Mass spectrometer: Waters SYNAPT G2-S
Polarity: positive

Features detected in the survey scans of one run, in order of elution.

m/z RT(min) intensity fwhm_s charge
246.0798 11.79 9.0e3 30 -
324.1285 11.85 5.5e5 18 -
342.1390 11.85 3.8e5 18 1
306.1180 11.85 3.3e5 21 -
162.0763 11.85 1.1e5 18 -
180.0871 11.85 9.6e4 18 -
144.0656 11.85 6.7e4 18 -
184.0734 11.85 5.9e4 18 -
222.0969 11.85 5.0e4 21 -
204.0866 11.85 4.0e4 21 -
126.0551 11.85 2.1e4 18 -
186.0761 11.85 1.5e4 18 -
164.9299 11.85 1.3e4 18 -
138.0551 11.85 1.1e4 18 -
134.0307 11.85 9.7e3 26 -
273.1079 11.85 8.7e3 30 -
292.1025 11.85 8.5e3 30 -
247.0933 11.85 8.4e3 16 -
664.1701 11.91 6.4e6 25 -
667.1705 11.91 1.7e5 21 -
702.1257 11.91 6.8e4 16 -
457.1672 11.91 6.1e4 16 -
130.0500 11.91 5.7e4 16 -
283.0183 11.91 4.1e4 13 -
112.0506 11.91 3.7e4 30 -
265.0081 11.91 1.5e4 30 -
349.0695 12.00 5.7e4 21 -
298.0523 12.00 3.0e4 14 -
808.2101 12.00 1.6e4 18 -
317.1926 12.00 1.2e4 13 -
818.4141 12.00 7.7e3 16 -
148.0607 12.06 1.4e4 14 -
120.9661 12.06 1.1e4 18 -
239.1500 12.14 2.1e5 14 -
180.0770 12.14 6.0e4 14 -
422.2230 12.14 3.9e4 21 -
130.0862 12.14 1.6e4 17 -
428.0353 12.21 2.1e5 17 1
450.0168 12.21 3.6e4 17 -
136.0619 12.21 3.4e4 21 -
